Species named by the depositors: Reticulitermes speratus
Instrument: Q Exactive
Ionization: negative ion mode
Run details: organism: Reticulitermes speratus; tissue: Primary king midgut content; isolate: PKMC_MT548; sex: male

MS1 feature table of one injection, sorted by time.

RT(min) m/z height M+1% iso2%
31.32 335.862 1.5e4 - -
31.32 376.922 1.4e4 - -
31.34 505.834 1.3e4 - -
31.37 516.817 1.6e4 - -
31.40 357.854 1.5e4 - -
31.40 309.857 1.4e4 - -
31.40 383.353 1.4e4 - -
31.40 440.791 1.3e4 - -
31.40 598.852 1.3e4 - -
31.43 416.883 3.3e4 - -
31.43 430.885 1.8e4 - -
31.43 458.860 1.5e4 - -
31.48 745.502 2.6e4 - -
31.48 788.545 1.9e4 - -
31.53 563.127 1.3e4 - -
31.57 727.501 2.1e4 - -
31.57 351.941 1.3e4 - -
31.60 623.785 1.5e4 - -
31.63 568.831 1.3e4 - -
31.66 539.824 2.5e4 - -
31.66 712.492 1.7e4 - -
31.66 542.822 1.6e4 - -
31.66 424.910 1.4e4 - -
31.66 435.893 1.4e4 - -
31.71 641.502 3.5e4 35 -
31.74 883.535 1.4e4 - -
31.74 445.850 1.4e4 - -
31.74 489.828 1.4e4 - -
31.77 607.811 1.4e4 - -
31.77 492.805 1.3e4 - -
31.77 401.882 1.3e4 - -
31.79 771.518 2.3e4 - -
31.79 555.798 1.7e4 - -
31.79 348.940 1.4e4 - -
31.82 601.794 1.6e4 - -
31.85 784.513 2.3e4 49 -
31.85 451.340 1.7e4 - -
31.85 507.800 1.4e4 - -
31.85 496.157 1.4e4 - -
31.88 232.914 2.2e4 - -
31.88 505.802 1.4e4 - -
31.91 437.847 1.9e4 - -
31.91 266.968 1.5e4 - -
31.91 539.265 1.5e4 - -
31.91 315.050 1.4e4 - -
31.94 871.533 3.6e4 44 -
31.94 815.555 2.4e4 - -
31.94 831.527 1.9e4 - -
31.94 357.854 1.6e4 - -
31.94 495.843 1.3e4 - -
32.01 416.845 3.3e4 - -
32.01 350.858 2.1e4 - -
32.01 434.892 1.6e4 - -
32.01 399.854 1.5e4 - -
32.01 454.892 1.5e4 - -
32.01 576.861 1.4e4 - -
32.01 422.944 1.3e4 - -
32.01 659.350 1.3e4 - -
32.03 750.529 2.4e4 - -
32.03 257.959 1.5e4 - -
32.09 348.859 3.9e4 - -
32.09 760.558 2.4e4 - -
32.09 270.891 2.1e4 - -
32.09 432.820 2.0e4 - -
32.09 440.791 1.5e4 - -
32.09 418.845 1.4e4 - -
32.09 286.874 1.4e4 - -
32.09 482.811 1.4e4 - -
32.12 835.534 4.0e4 53 -
32.19 885.548 3.7e4 65 -
32.19 344.979 1.4e4 - -
32.22 584.805 1.4e4 - -
32.25 469.137 2.6e4 - -
32.25 296.882 2.3e4 - -
32.25 408.894 1.3e4 - -
32.44 554.478 2.7e4 - -
32.44 712.508 2.2e4 - -
32.44 585.819 1.9e4 - -
32.47 741.517 1.4e4 - -
32.49 453.821 1.5e4 - -
32.49 447.923 1.5e4 - -
32.52 727.479 2.5e4 49 -
32.55 711.505 3.9e4 - -
32.58 420.891 1.3e4 - -
32.58 338.867 1.3e4 - -
32.61 521.809 1.5e4 - -
32.61 386.860 1.3e4 - -
32.63 292.987 1.4e4 - -
32.66 630.801 1.6e4 - -
32.66 264.874 1.4e4 - -
32.72 335.862 1.3e4 - -
32.75 744.563 2.8e4 - -
32.75 828.576 1.5e4 - -
32.75 397.368 1.4e4 - -
32.75 468.823 1.3e4 - -
32.82 703.262 1.4e4 - -
32.85 761.581 3.4e4 48 -
32.85 945.510 2.7e4 64 -
32.85 463.284 2.2e4 - -
32.85 642.283 1.4e4 - -
32.85 578.788 1.4e4 - -
32.88 511.206 2.4e4 - -
32.88 764.544 2.2e4 - -
32.88 522.259 2.0e4 - -
32.88 312.912 1.3e4 - -
32.91 417.321 3.9e4 - -
32.91 462.291 3.4e4 - -
32.91 427.233 3.0e4 - -
32.91 503.335 3.0e4 41 -
32.91 886.519 2.4e4 - -
32.91 487.304 2.1e4 - -
32.91 542.822 1.8e4 - -
32.91 562.243 1.7e4 - -
32.91 491.340 1.6e4 - -
32.91 529.270 1.3e4 - -
32.93 446.904 2.4e4 - -
32.93 341.880 2.3e4 - -
32.93 308.960 1.6e4 - -
32.93 698.910 1.4e4 - -
32.96 516.240 2.9e4 - -
32.96 585.820 1.4e4 - -
32.96 346.924 1.4e4 - -
32.96 286.874 1.3e4 - -
32.99 790.519 4.0e4 36 61
32.99 652.312 2.6e4 - -
32.99 505.294 2.6e4 - -
32.99 801.549 2.6e4 - -
32.99 560.186 2.5e4 - -
32.99 506.211 1.9e4 - -
32.99 623.359 1.6e4 - -
32.99 473.199 1.6e4 - -
32.99 490.241 1.3e4 - -
33.02 377.937 1.8e4 - -
33.02 307.890 1.7e4 - -
33.02 338.887 1.4e4 - -
33.02 257.959 1.3e4 - -
33.06 747.518 3.6e4 59 -
33.06 452.849 1.3e4 - -
33.10 468.823 1.4e4 - -
33.10 557.832 1.3e4 - -
33.13 238.931 1.6e4 - -
33.16 562.814 2.9e4 - -
33.16 338.867 1.4e4 - -
33.16 387.114 1.4e4 - -
33.19 738.507 2.8e4 - -
33.19 428.838 2.3e4 - -
33.19 858.547 2.1e4 - -
33.19 325.862 1.9e4 - -
33.19 259.933 1.6e4 - -
33.19 305.917 1.6e4 - -
33.19 306.919 1.6e4 - -
33.19 437.846 1.4e4 - -
33.23 852.575 3.0e4 69 -
33.23 760.513 1.9e4 - -
33.23 254.905 1.7e4 - -
33.26 268.007 1.8e4 - -
33.30 494.827 3.0e4 - -
33.30 316.896 1.4e4 - -
33.33 391.852 2.4e4 - -
33.33 399.853 1.3e4 - -
33.35 383.880 3.9e4 - -
33.35 257.954 2.7e4 - -
33.35 348.859 2.1e4 - -
33.35 480.851 1.9e4 - -
33.35 440.791 1.7e4 - -
33.35 658.713 1.5e4 - -
33.35 369.870 1.3e4 - -
33.39 307.856 3.2e4 - -
33.39 880.541 1.8e4 - -
33.39 798.470 1.7e4 - -
33.43 964.550 2.9e4 - -
33.43 845.565 2.6e4 45 -
33.46 958.533 2.7e4 - -
33.46 629.515 2.2e4 - -
33.46 996.497 2.0e4 - -
33.46 295.043 1.4e4 - -
33.49 773.580 1.7e4 61 -
33.49 294.885 1.7e4 - -
33.49 468.895 1.7e4 - -
33.49 902.509 1.6e4 - -
33.53 782.495 1.8e4 - -
33.53 508.778 1.3e4 - -
33.56 703.539 3.1e4 - -
33.56 452.293 1.4e4 - -
33.60 849.549 2.6e4 - -
33.60 411.881 1.4e4 - -
33.60 343.124 1.3e4 - -
33.63 277.876 1.4e4 - -
33.63 630.801 1.3e4 - -
33.65 335.862 3.4e4 - -
33.65 375.843 3.0e4 - -
33.65 334.865 2.0e4 - -
33.65 337.862 1.7e4 - -
33.65 505.800 1.6e4 - -
33.72 702.507 3.8e4 50 -
33.72 425.841 1.9e4 - -
33.72 547.154 1.4e4 - -
33.82 614.827 1.9e4 - -
33.82 442.882 1.8e4 - -
33.85 771.505 2.2e4 - -
33.85 454.892 1.7e4 - -
33.85 522.879 1.3e4 - -
33.88 588.475 1.6e4 - -
33.92 838.495 3.0e4 45 -
33.92 703.539 2.5e4 55 -
33.92 908.446 2.2e4 - -
33.92 327.877 1.3e4 - -
33.95 876.498 3.8e4 61 -
33.95 335.862 3.5e4 - -
33.95 954.442 2.7e4 - -
33.95 555.797 2.3e4 - -
33.95 803.518 2.0e4 - -
33.95 300.004 1.4e4 - -
33.99 443.830 2.0e4 - -
33.99 938.468 2.0e4 - -
33.99 840.446 1.8e4 - -
33.99 931.450 1.7e4 - -
33.99 520.776 1.4e4 - -
33.99 270.880 1.3e4 - -
34.03 798.481 3.0e4 - -
34.03 854.506 1.4e4 - -
34.06 887.564 3.7e4 44 -
34.06 779.564 2.4e4 - -
34.06 601.794 1.7e4 - -
34.06 480.851 1.6e4 - -
34.06 283.929 1.6e4 - -
34.06 774.529 1.5e4 - -
34.06 496.825 1.5e4 - -
34.06 766.536 1.3e4 - -
34.12 755.532 3.3e4 - -
34.12 702.508 1.7e4 - -
34.12 592.835 1.7e4 - -
34.12 316.875 1.5e4 - -
34.12 772.511 1.5e4 - -
34.12 374.895 1.4e4 - -
34.12 568.830 1.4e4 - -
34.15 724.529 1.6e4 - -
34.15 308.961 1.4e4 - -
34.15 468.895 1.3e4 - -
34.18 521.810 1.8e4 - -
34.22 630.802 1.6e4 - -
34.22 286.865 1.5e4 - -
34.22 411.881 1.3e4 - -
34.24 557.833 2.3e4 - -
34.24 501.858 1.8e4 - -
34.24 401.925 1.3e4 - -
34.27 484.870 2.3e4 - -
34.27 669.533 1.9e4 - -
34.31 475.812 2.0e4 - -
34.31 659.549 2.0e4 - -
34.31 369.860 1.6e4 - -
34.31 703.261 1.6e4 - -
34.31 864.569 1.6e4 - -
34.34 348.859 1.4e4 - -
34.37 915.557 3.1e4 70 -
34.37 873.565 3.0e4 - -
34.37 862.522 2.4e4 - -
34.37 487.810 1.6e4 - -
34.37 307.890 1.5e4 - -
34.37 843.584 1.4e4 - -
34.37 934.534 1.4e4 - -
34.41 846.548 3.3e4 - -
34.41 931.530 1.6e4 - -
34.47 777.602 1.5e4 - -
34.51 602.491 1.3e4 - -
34.53 673.555 1.8e4 - -
34.56 453.821 1.3e4 - -
34.59 454.892 1.5e4 - -
34.62 492.806 1.3e4 - -
34.66 369.870 1.5e4 - -
34.66 350.858 1.4e4 - -
34.72 934.533 3.1e4 55 -
34.72 940.550 2.6e4 68 -
34.72 500.844 2.5e4 - -
34.72 972.497 2.3e4 - -
34.72 856.543 2.1e4 - -
34.72 848.603 1.8e4 - -
34.72 315.050 1.7e4 - -
34.76 572.480 2.8e4 - -
34.76 273.893 2.0e4 - -
34.76 599.500 1.4e4 - -
34.80 342.947 1.3e4 - -
34.83 585.820 1.5e4 - -
34.83 338.867 1.4e4 - -
34.89 612.520 3.4e4 - -
34.89 784.509 3.0e4 - -
34.89 523.330 3.0e4 - -
34.89 474.835 1.5e4 - -
34.92 890.543 3.1e4 - -
34.92 739.537 2.3e4 - -
34.92 351.942 1.3e4 - -
34.96 257.954 2.8e4 - -
34.96 355.101 2.4e4 - -
34.96 377.844 2.2e4 - -
34.96 276.890 1.9e4 - -
34.96 310.993 1.7e4 - -
34.96 532.924 1.7e4 - -
34.96 475.986 1.7e4 - -
34.96 482.811 1.7e4 - -
34.96 755.511 1.6e4 - -
34.96 381.204 1.6e4 - -
34.96 241.946 1.6e4 - -
34.96 424.817 1.6e4 - -
34.99 770.535 3.5e4 55 -
34.99 944.568 3.2e4 - -
34.99 1066.499 2.9e4 - -
34.99 1044.509 2.9e4 - -
35.03 902.521 3.8e4 - -
35.03 1050.525 3.6e4 - -
35.03 975.523 3.4e4 - -
35.03 972.509 3.0e4 - -
35.03 1112.496 2.7e4 - -
35.03 296.997 2.4e4 - -
35.03 278.987 1.9e4 - -
35.03 1106.478 1.8e4 - -
35.03 244.985 1.7e4 - -
35.07 792.575 3.8e4 64 -
35.07 772.593 3.5e4 - -
35.07 377.937 1.9e4 - -
35.07 437.989 1.6e4 - -
35.11 315.965 1.7e4 - -
35.11 787.531 1.4e4 - -
35.11 434.164 1.4e4 - -
35.11 523.849 1.3e4 - -
35.11 257.913 1.3e4 - -
35.14 343.045 1.7e4 - -
35.14 396.890 1.5e4 - -
35.14 281.003 1.3e4 - -
35.17 302.943 1.9e4 - -
35.17 562.814 1.9e4 - -
35.17 530.865 1.7e4 - -
35.17 254.905 1.4e4 - -
35.21 790.550 2.4e4 - -
35.21 802.604 2.2e4 - -
35.21 475.811 2.0e4 - -
35.21 608.811 1.3e4 - -
35.21 438.918 1.3e4 - -
35.24 524.848 2.2e4 - -
35.24 358.921 2.0e4 - -
35.24 296.882 2.0e4 - -
35.24 412.864 1.9e4 - -
35.24 540.822 1.8e4 - -
35.24 391.887 1.7e4 - -
35.24 868.471 1.4e4 - -
35.24 357.061 1.4e4 - -
35.24 317.880 1.3e4 - -
35.27 800.484 3.3e4 71 -
35.27 500.843 2.1e4 - -
35.27 428.838 1.8e4 - -
35.31 384.862 2.0e4 - -
35.31 264.883 1.9e4 - -
35.31 889.582 1.7e4 - -
35.31 448.831 1.4e4 - -
35.31 332.861 1.4e4 - -
35.37 902.552 4.0e4 - -
35.37 808.562 2.1e4 - -
35.37 286.865 1.6e4 - -
35.44 446.988 4.0e4 - -
35.48 440.791 1.6e4 - -
35.48 230.986 1.6e4 - -
35.48 239.128 1.4e4 - -
35.52 862.492 3.5e4 - -
35.52 596.524 3.4e4 - -
35.52 929.470 3.1e4 - -
35.52 488.827 3.0e4 - -
35.52 884.456 3.0e4 - -
35.52 868.481 2.9e4 - -
35.52 480.989 2.8e4 - -
35.52 231.087 1.7e4 - -
35.52 251.982 1.5e4 - -
35.56 685.564 3.9e4 - -
35.56 1017.427 3.2e4 - -
35.56 501.858 1.5e4 - -
35.60 289.885 3.7e4 - -
35.60 790.550 3.3e4 - -
35.60 584.524 2.7e4 - -
35.60 369.860 1.9e4 - -
35.60 315.050 1.7e4 - -
35.63 306.859 2.5e4 - -
35.63 407.861 1.8e4 - -
35.66 766.538 3.7e4 - -
35.66 232.931 3.4e4 - -
35.66 726.543 3.0e4 - -
35.66 356.830 2.8e4 - -
35.66 236.929 2.7e4 - -
35.66 348.859 2.3e4 - -
35.66 350.858 2.0e4 - -
35.66 322.886 1.9e4 - -
35.66 309.856 1.9e4 - -
35.66 786.529 1.9e4 - -
35.66 221.946 1.9e4 - -
35.66 315.965 1.7e4 - -
35.66 434.892 1.3e4 - -
35.70 643.525 2.7e4 - -
35.70 580.529 2.0e4 - -
35.73 673.564 2.7e4 47 -
35.73 887.582 1.7e4 - -
35.73 227.894 1.4e4 - -
35.77 653.499 1.5e4 - -
35.80 886.578 1.7e4 - -
